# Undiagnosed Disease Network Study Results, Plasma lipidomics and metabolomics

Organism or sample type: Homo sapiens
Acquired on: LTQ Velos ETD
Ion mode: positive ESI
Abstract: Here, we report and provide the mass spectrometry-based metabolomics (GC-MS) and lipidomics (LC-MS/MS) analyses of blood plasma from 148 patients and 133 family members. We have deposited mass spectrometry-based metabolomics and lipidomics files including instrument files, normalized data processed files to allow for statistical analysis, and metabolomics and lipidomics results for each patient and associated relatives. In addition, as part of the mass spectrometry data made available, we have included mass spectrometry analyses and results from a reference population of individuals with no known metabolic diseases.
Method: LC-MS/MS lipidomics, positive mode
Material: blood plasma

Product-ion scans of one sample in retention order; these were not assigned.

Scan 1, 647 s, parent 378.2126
{85.1070, 7}; {97.0409, 10}; {99.0720, 18}; {101.0668, 8}; {111.1085, 6}; {113.0850, 18}; {115.0000, 14}; {123.1155, 10}; {141.0987, 15}; {157.0719, 17}; {173.1285, 5}; {195.1140, 6}; {248.1635, 11}; {290.2365, 5}; {318.1151, 12}; {320.0488, 5}; {327.0852, 5}; {343.2396, 6}; {359.2816, 8}; {360.2531, 45}; {361.1672, 42}; {378.2172, 100}

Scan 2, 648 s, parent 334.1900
{95.0929, 9}; {97.0828, 18}; {99.0537, 14}; {109.1087, 11}; {113.0511, 13}; {115.1091, 16}; {123.1181, 6}; {131.0487, 7}; {139.0599, 5}; {141.1677, 5}; {157.0399, 21}; {167.0927, 6}; {169.1093, 14}; {170.9931, 22}; {203.0945, 6}; {204.1301, 6}; {215.2173, 15}; {257.2810, 7}; {274.1538, 14}; {278.2669, 5}; {299.1830, 13}; {317.2817, 100}

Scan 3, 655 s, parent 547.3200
{239.2003, 6}; {361.2319, 8}; {371.1429, 5}; {403.3368, 6}; {417.2514, 22}; {428.4365, 6}; {433.3910, 5}; {453.3559, 5}; {458.4521, 5}; {459.3846, 13}; {473.3674, 7}; {485.4004, 8}; {487.2014, 25}; {489.3105, 10}; {501.5652, 10}; {503.4545, 6}; {511.4769, 13}; {512.4429, 10}; {528.7457, 33}; {529.5133, 100}; {530.3812, 60}; {538.5039, 13}

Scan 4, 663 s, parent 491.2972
{111.0106, 7}; {113.1348, 10}; {115.1423, 5}; {123.1121, 8}; {157.0463, 11}; {169.1796, 7}; {215.2219, 6}; {335.1994, 5}; {362.2792, 20}; {403.2976, 5}; {404.3411, 7}; {415.1508, 7}; {431.2966, 6}; {432.2943, 24}; {434.2081, 8}; {439.3039, 7}; {457.3469, 18}; {473.4452, 26}; {474.4262, 100}; {475.2824, 49}; {483.3402, 12}; {484.0535, 16}

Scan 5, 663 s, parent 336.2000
{96.0041, 29}; {97.0644, 38}; {101.0598, 45}; {112.1151, 27}; {113.0594, 39}; {118.9336, 29}; {122.0848, 32}; {123.0804, 37}; {161.8572, 40}; {164.1067, 45}; {183.1085, 27}; {218.1562, 35}; {228.8751, 31}; {246.0313, 28}; {248.1372, 37}; {278.1449, 34}; {300.1991, 32}; {308.0445, 29}; {315.2235, 30}; {318.2081, 100}; {318.2427, 42}; {318.2957, 31}

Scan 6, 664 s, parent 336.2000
{99.1254, 8}; {109.1369, 8}; {127.1123, 5}; {151.1151, 6}; {162.0727, 5}; {196.1652, 9}; {198.2381, 8}; {221.9749, 8}; {240.1825, 6}; {245.2130, 6}; {248.1927, 8}; {250.3145, 6}; {273.0933, 8}; {276.1199, 19}; {277.2114, 6}; {278.0954, 12}; {292.2833, 8}; {300.2995, 16}; {301.2896, 9}; {308.3101, 9}; {318.2022, 100}; {319.1918, 46}

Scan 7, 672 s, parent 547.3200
{311.2395, 5}; {353.2919, 5}; {361.3273, 6}; {389.2935, 5}; {415.3070, 5}; {417.2383, 18}; {443.3293, 5}; {453.4106, 5}; {459.1858, 16}; {473.2835, 8}; {485.4033, 8}; {487.1949, 22}; {488.1971, 5}; {489.2797, 19}; {501.3362, 8}; {503.3874, 7}; {511.2090, 13}; {512.3636, 14}; {528.5504, 21}; {529.4309, 100}; {530.3450, 55}; {538.7288, 8}

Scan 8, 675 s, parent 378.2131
{97.0863, 34}; {99.0603, 63}; {101.1113, 19}; {111.1510, 17}; {113.1158, 20}; {115.1530, 33}; {137.0814, 9}; {141.1736, 21}; {155.1749, 7}; {157.0927, 40}; {159.1440, 10}; {171.2097, 10}; {195.2033, 9}; {248.1546, 32}; {318.2182, 15}; {320.3215, 9}; {332.3699, 10}; {336.3894, 8}; {343.2525, 20}; {359.4368, 23}; {360.3580, 100}; {361.2343, 78}

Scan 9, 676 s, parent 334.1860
{99.0284, 9}; {101.0592, 25}; {109.1088, 15}; {111.0954, 9}; {113.1103, 17}; {115.0746, 16}; {123.0992, 6}; {131.1262, 9}; {157.1212, 14}; {167.1495, 9}; {169.0710, 30}; {171.0756, 14}; {215.1705, 12}; {237.1654, 5}; {250.2012, 6}; {274.1263, 14}; {288.3310, 6}; {292.2068, 6}; {298.0977, 7}; {299.1697, 11}; {316.2451, 47}; {317.1523, 100}

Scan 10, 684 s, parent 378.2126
{97.0612, 33}; {99.0223, 51}; {101.0476, 19}; {111.0156, 16}; {113.0616, 23}; {115.0618, 34}; {123.0826, 23}; {137.1194, 10}; {139.1233, 11}; {141.0124, 25}; {142.0934, 11}; {155.1463, 9}; {157.1113, 46}; {248.1460, 23}; {318.1210, 30}; {332.2692, 10}; {342.4060, 9}; {343.2110, 19}; {359.3405, 11}; {360.2531, 100}; {361.2270, 87}; {369.7232, 9}

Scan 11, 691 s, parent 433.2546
{123.1157, 7}; {303.2261, 5}; {311.2697, 5}; {312.2927, 6}; {313.3076, 15}; {319.0672, 6}; {320.9583, 7}; {333.2720, 5}; {345.2392, 13}; {371.3311, 6}; {373.2786, 21}; {374.2931, 6}; {375.2685, 11}; {387.3728, 8}; {389.2403, 8}; {391.3066, 5}; {397.2224, 12}; {398.3327, 7}; {414.5002, 9}; {415.3336, 100}; {416.2416, 72}; {424.7303, 6}

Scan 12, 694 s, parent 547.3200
{341.2592, 6}; {357.0698, 6}; {359.3497, 5}; {415.2905, 6}; {417.2057, 22}; {431.2047, 6}; {433.3201, 5}; {443.3214, 6}; {447.3521, 7}; {459.2154, 17}; {471.3691, 5}; {473.3874, 7}; {475.2055, 6}; {487.2736, 23}; {489.4261, 20}; {501.4326, 6}; {503.2419, 14}; {511.4286, 8}; {512.2784, 10}; {528.6426, 23}; {529.4531, 100}; {530.3701, 42}

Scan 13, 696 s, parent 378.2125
{97.1091, 38}; {99.0819, 40}; {101.1223, 17}; {111.1266, 23}; {113.0953, 17}; {115.1364, 27}; {123.1431, 20}; {125.1248, 8}; {137.0867, 8}; {139.1269, 11}; {141.0656, 17}; {157.1714, 33}; {159.1777, 18}; {171.1631, 10}; {248.1258, 26}; {290.2455, 14}; {318.2560, 31}; {320.2148, 8}; {342.1490, 8}; {343.1627, 19}; {360.2865, 100}; {361.2454, 76}

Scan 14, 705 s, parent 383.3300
{123.0544, 16}; {137.1635, 11}; {163.1874, 8}; {193.1290, 7}; {195.1314, 7}; {197.1534, 7}; {209.1260, 9}; {237.1424, 7}; {239.2244, 9}; {251.1049, 14}; {253.1566, 29}; {267.1371, 10}; {283.1925, 8}; {295.2067, 28}; {309.2081, 13}; {323.2333, 84}; {324.3218, 13}; {325.1661, 8}; {337.3065, 14}; {341.1733, 12}; {347.3213, 14}; {365.2668, 100}

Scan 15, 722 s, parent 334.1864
{97.0330, 27}; {99.1020, 16}; {101.0848, 28}; {111.0821, 11}; {113.1002, 14}; {115.0889, 15}; {123.1063, 8}; {125.1064, 6}; {127.1174, 7}; {141.1469, 7}; {149.1125, 16}; {155.1419, 5}; {157.1141, 19}; {167.1411, 14}; {169.0603, 18}; {171.1447, 34}; {215.1370, 19}; {274.0993, 15}; {299.1771, 12}; {306.1538, 6}; {316.1961, 63}; {317.2153, 100}

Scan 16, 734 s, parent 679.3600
{265.1745, 10}; {435.4622, 16}; {437.3455, 12}; {447.3578, 15}; {449.4336, 11}; {451.4032, 17}; {477.7460, 13}; {491.4587, 14}; {493.4765, 16}; {523.4459, 11}; {549.4666, 36}; {561.4362, 13}; {563.5339, 10}; {593.5024, 10}; {605.2828, 12}; {619.2008, 26}; {621.3967, 38}; {643.5366, 12}; {644.4542, 15}; {647.4289, 18}; {661.4479, 100}; {662.6022, 81}

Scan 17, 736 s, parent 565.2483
{215.1565, 4}; {241.1947, 4}; {271.2269, 11}; {279.1215, 5}; {335.1956, 20}; {453.1179, 7}; {509.2120, 100}; {547.4232, 6}

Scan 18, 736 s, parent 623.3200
{147.1173, 6}; {148.1204, 3}; {189.1640, 2}; {190.1673, 2}; {239.0473, 2}; {244.9980, 6}; {295.1099, 3}; {296.1134, 3}; {321.0299, 3}; {377.0922, 6}; {378.0956, 5}; {433.1548, 34}; {434.1581, 52}; {435.1607, 13}; {510.1889, 2}; {566.2512, 3}; {623.3178, 100}

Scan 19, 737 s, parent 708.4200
{391.4554, 13}; {407.3133, 13}; {476.4085, 15}; {520.4185, 19}; {577.4541, 16}; {578.4184, 24}; {593.3807, 15}; {620.8647, 28}; {621.5539, 71}; {622.9047, 16}; {632.6940, 16}; {648.4933, 68}; {649.2925, 13}; {650.5151, 44}; {662.6196, 15}; {664.4280, 13}; {672.4474, 13}; {673.5148, 44}; {689.6533, 34}; {690.5842, 76}; {691.5768, 100}; {700.0200, 13}

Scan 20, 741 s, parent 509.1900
{222.9898, 11}; {279.0774, 8}; {397.0520, 5}; {449.2598, 3}; {453.0883, 100}; {491.3014, 5}

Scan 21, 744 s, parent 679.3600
{363.2713, 13}; {365.3320, 18}; {403.2524, 15}; {433.2182, 17}; {467.2614, 12}; {475.3874, 13}; {491.3087, 15}; {507.1460, 16}; {533.1820, 15}; {549.3553, 54}; {579.3000, 13}; {591.4450, 13}; {607.4160, 13}; {619.3083, 44}; {621.4097, 26}; {623.3624, 13}; {635.3082, 14}; {643.2764, 16}; {649.2752, 13}; {660.7801, 15}; {661.4636, 100}; {662.4753, 78}

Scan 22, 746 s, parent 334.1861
{99.0975, 21}; {101.1116, 31}; {109.0431, 19}; {111.1392, 11}; {113.0675, 35}; {115.1230, 18}; {131.1671, 10}; {141.1156, 16}; {149.1759, 15}; {155.1969, 10}; {157.1073, 31}; {167.1279, 15}; {169.1848, 28}; {171.1451, 35}; {187.2407, 11}; {215.1605, 20}; {243.1620, 8}; {274.2599, 13}; {299.2631, 30}; {306.2945, 15}; {316.3439, 93}; {317.2421, 100}

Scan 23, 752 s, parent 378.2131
{95.1278, 15}; {97.1291, 31}; {99.0401, 29}; {100.9991, 16}; {111.1180, 19}; {113.0575, 28}; {115.1145, 29}; {123.0503, 17}; {125.1515, 9}; {137.1284, 9}; {141.1159, 20}; {142.1213, 11}; {156.9864, 40}; {195.0865, 10}; {248.0312, 28}; {318.1376, 22}; {332.2387, 11}; {342.3427, 10}; {343.2310, 18}; {359.3364, 14}; {360.2659, 100}; {361.1792, 77}

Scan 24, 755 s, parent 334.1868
{97.0526, 31}; {99.0844, 12}; {101.1402, 24}; {109.1081, 10}; {111.1231, 10}; {113.0423, 15}; {115.0751, 26}; {123.1215, 8}; {125.1603, 10}; {141.1409, 9}; {149.0294, 11}; {157.1774, 21}; {167.0965, 15}; {169.1356, 21}; {171.1337, 23}; {204.2121, 11}; {215.1367, 14}; {257.0582, 11}; {299.2269, 10}; {306.2475, 8}; {316.1870, 73}; {317.0907, 100}

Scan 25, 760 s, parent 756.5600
{184.0192, 100}; {496.4293, 3}; {721.5047, 4}; {738.6875, 7}; {739.6929, 5}

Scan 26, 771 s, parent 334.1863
{99.0775, 15}; {101.1221, 25}; {109.0880, 13}; {111.1096, 14}; {113.0225, 21}; {115.1498, 15}; {123.0995, 7}; {149.1533, 16}; {155.0563, 8}; {157.0462, 21}; {167.1258, 9}; {169.0737, 25}; {183.0197, 7}; {215.1785, 21}; {243.1330, 9}; {257.0830, 11}; {260.2047, 7}; {274.2453, 15}; {299.2442, 19}; {306.1036, 6}; {316.1958, 65}; {317.1904, 100}

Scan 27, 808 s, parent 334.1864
{97.0880, 26}; {99.1340, 13}; {101.0856, 16}; {109.1155, 6}; {113.1255, 16}; {115.0995, 15}; {121.0997, 7}; {149.1310, 8}; {157.1143, 16}; {167.1420, 7}; {169.0871, 25}; {171.1276, 19}; {187.2115, 6}; {204.1573, 7}; {215.2186, 23}; {257.2482, 9}; {274.0540, 11}; {298.3354, 6}; {299.2162, 19}; {306.2544, 10}; {316.2505, 54}; {317.1207, 100}

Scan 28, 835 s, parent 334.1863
{97.1162, 34}; {111.1514, 14}; {113.1002, 30}; {115.1424, 28}; {123.1585, 13}; {125.1135, 8}; {149.1953, 9}; {157.1644, 19}; {167.1429, 19}; {169.0816, 27}; {171.0997, 17}; {215.2271, 31}; {257.2982, 10}; {271.1543, 7}; {274.1098, 22}; {283.3065, 7}; {290.2352, 7}; {298.2525, 12}; {299.1947, 39}; {306.0072, 7}; {316.1996, 97}; {317.1705, 100}

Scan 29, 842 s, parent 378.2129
{95.1316, 14}; {97.0674, 44}; {99.0400, 40}; {101.1063, 22}; {111.0896, 21}; {112.9523, 28}; {115.1196, 30}; {123.0754, 19}; {141.1517, 21}; {157.1804, 52}; {171.0332, 11}; {247.2601, 10}; {248.1421, 38}; {290.2604, 15}; {318.1311, 33}; {319.1636, 13}; {320.1499, 14}; {342.0605, 11}; {343.1440, 25}; {359.4136, 18}; {360.2373, 100}; {361.2455, 84}

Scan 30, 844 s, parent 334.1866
{97.1203, 30}; {99.0800, 16}; {101.0804, 33}; {109.1082, 10}; {111.1028, 9}; {113.0537, 14}; {115.0749, 24}; {123.0686, 9}; {125.0405, 10}; {149.0609, 16}; {155.1273, 16}; {157.0804, 10}; {167.0464, 13}; {169.1841, 17}; {171.0650, 25}; {187.0829, 9}; {215.1827, 18}; {257.1941, 11}; {274.1338, 20}; {299.1825, 12}; {316.2679, 62}; {317.1725, 100}

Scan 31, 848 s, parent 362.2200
{97.0451, 12}; {99.1134, 15}; {101.1159, 7}; {111.0890, 9}; {113.0522, 15}; {115.1389, 11}; {123.1665, 8}; {132.1142, 7}; {157.0970, 13}; {181.1612, 5}; {215.1823, 6}; {232.2144, 10}; {243.1547, 6}; {260.2311, 5}; {302.1370, 7}; {303.1920, 5}; {304.2422, 6}; {326.1134, 5}; {327.1224, 15}; {343.3509, 6}; {344.2230, 41}; {345.2197, 100}

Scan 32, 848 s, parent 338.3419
{184.1912, 4}; {198.1794, 3}; {226.2459, 5}; {240.2111, 6}; {254.2528, 4}; {268.2968, 5}; {282.2970, 4}; {303.3502, 45}; {320.3226, 9}; {321.3503, 100}

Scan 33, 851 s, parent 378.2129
{97.1319, 25}; {99.0467, 38}; {111.0955, 30}; {113.1260, 22}; {115.0218, 32}; {141.0529, 21}; {142.1291, 14}; {157.0580, 39}; {203.2451, 9}; {248.2103, 19}; {266.1957, 8}; {315.2153, 9}; {317.3729, 9}; {318.2841, 25}; {319.2057, 8}; {320.2120, 12}; {336.2845, 9}; {343.1625, 22}; {359.4374, 15}; {360.3326, 100}; {361.2452, 72}; {369.7690, 12}

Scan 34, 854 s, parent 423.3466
{165.0719, 14}; {179.1263, 6}; {237.2387, 10}; {251.0959, 19}; {265.2092, 23}; {279.1515, 27}; {293.1719, 36}; {307.1780, 33}; {309.1558, 9}; {321.1775, 32}; {323.1526, 6}; {335.2683, 27}; {349.2025, 7}; {363.2095, 21}; {365.2289, 9}; {373.2530, 11}; {377.2938, 6}; {387.2889, 11}; {391.2361, 30}; {405.2909, 100}; {406.2432, 9}; {414.7399, 16}

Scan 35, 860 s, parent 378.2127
{97.0461, 32}; {99.0301, 50}; {101.1146, 17}; {111.0269, 22}; {113.1505, 24}; {115.0343, 26}; {123.1010, 25}; {139.1370, 10}; {141.1342, 19}; {157.1480, 38}; {159.0538, 14}; {169.1384, 10}; {171.0970, 10}; {248.2010, 30}; {290.2720, 10}; {315.2142, 10}; {318.2196, 25}; {320.1421, 9}; {336.3712, 12}; {343.1626, 23}; {360.3559, 100}; {361.2043, 66}

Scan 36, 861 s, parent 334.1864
{95.1098, 8}; {97.0966, 22}; {99.0606, 12}; {101.1177, 36}; {109.1410, 14}; {111.0636, 8}; {113.1379, 12}; {115.1426, 15}; {123.1079, 9}; {141.1677, 10}; {149.1631, 16}; {155.1133, 8}; {167.1180, 11}; {168.9973, 14}; {171.0931, 27}; {215.1950, 19}; {229.1067, 7}; {257.1986, 8}; {298.2232, 8}; {299.2139, 21}; {316.2584, 63}; {317.1622, 100}

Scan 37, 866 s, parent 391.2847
{97.1220, 6}; {99.0213, 9}; {109.1358, 5}; {113.0951, 39}; {114.1386, 12}; {123.1457, 6}; {148.9903, 100}; {150.0102, 43}; {157.0498, 12}; {166.9709, 13}; {168.0981, 7}; {261.1680, 9}; {262.1371, 17}; {279.1366, 35}; {280.1405, 82}; {329.2103, 5}; {332.1673, 6}; {357.2134, 17}; {373.2877, 11}; {374.2859, 37}; {375.1934, 48}; {384.2811, 7}

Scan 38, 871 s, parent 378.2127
{95.0744, 14}; {97.0919, 25}; {99.0092, 56}; {101.0174, 26}; {111.0333, 20}; {113.0551, 22}; {115.1307, 23}; {123.0906, 23}; {141.1609, 23}; {142.0427, 13}; {150.9725, 12}; {157.0540, 38}; {171.0951, 14}; {195.1562, 11}; {230.9485, 11}; {248.1502, 19}; {290.2369, 16}; {318.1895, 27}; {343.2869, 22}; {359.3087, 23}; {360.2490, 100}; {361.2192, 83}

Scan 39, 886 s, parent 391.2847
{71.0462, 19}; {97.0833, 6}; {99.1296, 8}; {113.0969, 47}; {115.0673, 6}; {123.0655, 8}; {148.9684, 100}; {149.9946, 59}; {157.1965, 11}; {167.0966, 23}; {168.1041, 9}; {261.1494, 12}; {262.0959, 22}; {279.1631, 55}; {280.1513, 96}; {332.3778, 11}; {356.2236, 7}; {357.2597, 20}; {373.4070, 9}; {374.3119, 51}; {375.2038, 54}; {384.3474, 8}

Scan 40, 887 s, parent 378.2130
{95.1123, 12}; {97.1100, 21}; {99.0950, 42}; {101.1051, 26}; {111.1170, 13}; {113.0327, 22}; {115.0921, 31}; {123.0666, 31}; {137.1573, 14}; {141.1502, 17}; {142.1398, 16}; {157.1795, 38}; {195.0542, 11}; {231.1957, 11}; {248.1526, 28}; {290.2012, 10}; {311.2760, 9}; {318.2286, 16}; {320.2191, 10}; {343.1192, 13}; {360.0779, 100}; {361.1454, 85}

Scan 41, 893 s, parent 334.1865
{97.0856, 15}; {99.1357, 19}; {109.1172, 12}; {115.1456, 18}; {139.1202, 6}; {141.0953, 14}; {149.1656, 16}; {157.0847, 27}; {167.0945, 15}; {169.1155, 21}; {171.1290, 20}; {187.1231, 7}; {215.1928, 29}; {236.1290, 6}; {243.1426, 11}; {273.9656, 21}; {276.1558, 13}; {290.1901, 6}; {299.2014, 23}; {306.2862, 8}; {316.2534, 67}; {317.1100, 100}

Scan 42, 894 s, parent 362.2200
{97.0166, 17}; {99.0545, 19}; {101.0457, 10}; {111.0636, 4}; {113.1183, 12}; {115.1211, 8}; {123.1533, 9}; {132.1363, 10}; {139.0710, 4}; {141.1374, 8}; {157.1400, 11}; {171.1337, 4}; {215.2410, 4}; {230.2822, 4}; {231.2706, 6}; {259.2804, 4}; {271.2030, 5}; {302.2343, 9}; {326.0114, 5}; {327.1053, 14}; {344.3370, 48}; {345.1584, 100}

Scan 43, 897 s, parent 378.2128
{95.0647, 10}; {97.0434, 38}; {99.0619, 36}; {101.1342, 18}; {109.0804, 10}; {113.1038, 23}; {115.0168, 31}; {123.1087, 23}; {139.0908, 11}; {141.0964, 17}; {142.1249, 10}; {157.0039, 38}; {195.1470, 12}; {231.0300, 12}; {248.1664, 30}; {318.0251, 18}; {320.2030, 17}; {342.3137, 13}; {343.2594, 23}; {359.3012, 17}; {360.2773, 100}; {361.2894, 73}

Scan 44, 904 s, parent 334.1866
{99.0599, 14}; {101.0849, 24}; {109.0801, 14}; {113.1048, 25}; {123.1192, 15}; {131.0655, 7}; {139.0867, 9}; {149.1504, 13}; {153.0742, 7}; {157.1180, 17}; {167.0342, 16}; {169.1564, 27}; {171.1415, 25}; {201.2128, 7}; {215.0626, 22}; {271.1667, 6}; {274.1735, 15}; {276.1278, 7}; {298.3186, 9}; {299.2114, 17}; {316.2445, 84}; {317.1880, 100}

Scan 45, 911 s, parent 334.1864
{97.1344, 26}; {99.1076, 15}; {101.0488, 22}; {109.1328, 14}; {113.0643, 16}; {115.1003, 10}; {149.0331, 13}; {157.1111, 10}; {167.0999, 8}; {169.0992, 22}; {171.1674, 24}; {187.1020, 8}; {203.2093, 7}; {204.1546, 9}; {215.1657, 19}; {257.1529, 9}; {271.0887, 7}; {274.2541, 10}; {276.2037, 8}; {299.1990, 9}; {316.2249, 75}; {317.0993, 100}

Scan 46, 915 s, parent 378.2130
{97.0252, 24}; {99.0496, 41}; {101.0844, 25}; {111.0692, 20}; {113.1029, 26}; {115.0263, 33}; {121.1482, 9}; {123.1268, 28}; {141.0424, 21}; {142.1287, 8}; {157.0564, 30}; {171.2096, 9}; {195.0802, 9}; {248.1988, 27}; {318.1900, 23}; {319.3802, 12}; {336.3764, 8}; {343.2321, 28}; {360.3968, 100}; {361.1824, 62}; {363.3431, 8}; {369.0980, 10}

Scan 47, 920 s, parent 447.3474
{85.0787, 40}; {86.0752, 11}; {99.1013, 34}; {100.1089, 9}; {113.1221, 5}; {123.0614, 7}; {141.1166, 100}; {142.1479, 57}; {149.0506, 7}; {167.0724, 5}; {169.0323, 6}; {288.2410, 6}; {289.1625, 58}; {290.1537, 94}; {307.1738, 27}; {308.1701, 48}; {318.0718, 11}; {371.2668, 5}; {413.2038, 11}; {430.2967, 19}; {431.2075, 27}; {439.7185, 5}

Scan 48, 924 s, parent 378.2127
{95.1314, 10}; {97.1297, 28}; {99.0969, 45}; {101.0359, 34}; {109.1097, 11}; {111.1333, 25}; {113.0511, 20}; {115.0609, 28}; {123.0549, 16}; {139.1596, 12}; {141.1250, 20}; {155.1732, 12}; {157.1395, 45}; {248.2099, 14}; {317.3012, 11}; {318.2539, 15}; {336.2283, 13}; {342.2852, 18}; {343.3144, 20}; {359.2534, 19}; {360.2627, 96}; {361.1645, 100}

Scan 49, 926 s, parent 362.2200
{97.1119, 15}; {99.1345, 22}; {101.1053, 15}; {109.1103, 6}; {113.1333, 10}; {123.1267, 8}; {125.0639, 6}; {132.1651, 8}; {139.0804, 7}; {157.1689, 19}; {215.1330, 5}; {232.1888, 8}; {243.2054, 5}; {287.1073, 7}; {299.1636, 5}; {302.1325, 13}; {303.0713, 7}; {317.2181, 7}; {327.2365, 17}; {343.3030, 10}; {344.3908, 53}; {345.2112, 100}

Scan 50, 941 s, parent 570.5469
{135.1009, 4}; {137.1786, 6}; {207.2028, 4}; {225.2023, 32}; {254.2800, 14}; {271.2296, 7}; {272.2809, 77}; {311.3448, 11}; {328.3501, 14}; {371.1439, 7}; {496.4688, 10}; {512.4612, 5}; {535.3959, 6}; {552.3954, 15}; {553.4459, 100}; {561.7791, 8}

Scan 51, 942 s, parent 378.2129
{95.0912, 4}; {97.0470, 13}; {99.0437, 18}; {101.0810, 9}; {111.1362, 10}; {113.0590, 11}; {115.1019, 12}; {123.0884, 9}; {141.1358, 5}; {157.0768, 17}; {248.0355, 16}; {318.2877, 13}; {327.3252, 5}; {333.2451, 4}; {334.2969, 4}; {342.3222, 6}; {343.1704, 10}; {350.1895, 5}; {359.2966, 11}; {360.2381, 44}; {361.1687, 34}; {378.2100, 100}

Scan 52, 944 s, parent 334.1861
{97.0893, 23}; {101.1030, 23}; {109.1335, 9}; {111.0129, 12}; {113.0802, 17}; {115.0645, 18}; {131.0992, 10}; {149.1611, 15}; {157.1556, 16}; {167.0439, 11}; {169.0992, 20}; {171.0532, 30}; {203.1844, 10}; {215.1712, 31}; {220.2296, 8}; {274.1345, 18}; {276.1255, 10}; {292.1736, 9}; {299.1898, 19}; {306.3477, 9}; {316.2904, 78}; {317.2552, 100}

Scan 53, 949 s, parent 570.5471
{135.1461, 16}; {137.1724, 13}; {149.1745, 11}; {207.2594, 10}; {225.2600, 100}; {328.3843, 37}; {496.5923, 32}; {514.4642, 36}; {552.6736, 13}; {553.5067, 55}

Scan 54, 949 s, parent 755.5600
{184.0737, 100}; {185.0773, 12}; {272.2969, 4}; {570.5479, 84}

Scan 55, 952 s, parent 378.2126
{99.0602, 46}; {111.1329, 17}; {113.1417, 23}; {115.0875, 36}; {123.1283, 21}; {141.1053, 11}; {157.1154, 35}; {159.1271, 10}; {165.0879, 7}; {171.1899, 8}; {195.1370, 10}; {248.1779, 25}; {290.2515, 8}; {318.0727, 27}; {319.1589, 14}; {320.3504, 17}; {334.2872, 7}; {342.2860, 18}; {343.2459, 25}; {359.2814, 12}; {360.2517, 100}; {361.1894, 94}

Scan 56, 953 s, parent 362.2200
{99.0896, 19}; {101.1194, 13}; {109.0986, 7}; {111.1458, 6}; {123.1510, 9}; {157.1474, 13}; {215.1562, 4}; {232.2164, 5}; {243.1534, 7}; {249.9467, 3}; {257.2731, 3}; {266.1606, 4}; {281.1099, 3}; {299.2876, 4}; {302.2422, 14}; {304.3085, 5}; {320.2884, 5}; {326.3438, 4}; {327.2531, 10}; {343.4177, 6}; {344.2778, 34}; {345.1896, 100}

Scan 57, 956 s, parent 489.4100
{255.1301, 5}; {283.1883, 5}; {317.1277, 15}; {319.3235, 6}; {327.2548, 6}; {329.3330, 9}; {335.2811, 8}; {345.2188, 5}; {359.2315, 12}; {377.2025, 30}; {401.3974, 9}; {425.4255, 6}; {429.3594, 13}; {431.4336, 100}; {447.4874, 14}; {453.4352, 8}; {454.3777, 10}; {461.8622, 6}; {471.3322, 75}; {472.2433, 55}; {480.8469, 75}; {481.7267, 5}

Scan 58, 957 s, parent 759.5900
{123.0419, 10}; {149.0439, 13}; {184.0734, 100}; {185.0791, 8}; {189.1335, 6}; {221.0853, 9}; {267.1207, 7}; {281.0494, 10}; {282.0514, 9}; {299.0633, 14}; {346.9749, 7}; {355.0711, 14}; {380.4662, 6}; {542.2786, 6}; {558.5945, 7}; {591.0890, 7}; {639.4355, 8}; {700.4590, 9}; {739.7230, 6}

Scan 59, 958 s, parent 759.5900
{281.0274, 75}; {282.0685, 53}; {283.1613, 35}; {341.1429, 35}; {429.1636, 26}; {430.1823, 39}; {441.1759, 24}; {503.1111, 52}; {504.1293, 77}; {505.1361, 29}; {569.4761, 23}; {570.8029, 30}; {618.6058, 49}; {619.5120, 22}; {629.4142, 61}; {698.8759, 44}; {699.7945, 56}; {700.5817, 57}; {701.5439, 68}; {741.5375, 100}; {742.5249, 91}; {751.0000, 34}

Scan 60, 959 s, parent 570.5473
{135.0876, 6}; {149.1412, 5}; {225.2162, 42}; {254.2932, 17}; {272.3432, 100}; {328.3151, 18}; {496.5829, 12}; {553.5357, 7}

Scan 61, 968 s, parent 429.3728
{149.1134, 4}; {163.1164, 18}; {165.0894, 100}; {175.0936, 7}; {177.0889, 5}; {191.1080, 6}; {201.1586, 5}; {203.1485, 4}; {205.0888, 23}; {219.1185, 10}; {233.1421, 5}; {261.1816, 4}; {289.1781, 3}; {303.2349, 5}; {317.3242, 5}; {341.0629, 4}; {359.3066, 4}; {373.3013, 4}; {401.3396, 22}; {411.3200, 32}; {412.1802, 4}; {429.3760, 56}

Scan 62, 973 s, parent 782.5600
{184.0601, 100}; {185.0476, 20}; {186.0670, 6}; {641.6408, 4}; {724.6472, 4}; {764.7027, 5}

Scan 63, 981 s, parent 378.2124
{97.0892, 21}; {99.0927, 21}; {101.1240, 12}; {111.0878, 9}; {113.0798, 13}; {115.1199, 19}; {123.1411, 8}; {139.1254, 6}; {141.1781, 7}; {157.1261, 19}; {195.1490, 6}; {231.1369, 7}; {248.2056, 13}; {318.2103, 15}; {332.2813, 7}; {342.2219, 11}; {343.1826, 11}; {359.3614, 6}; {360.3353, 56}; {361.2932, 48}; {369.2393, 100}; {369.8665, 36}
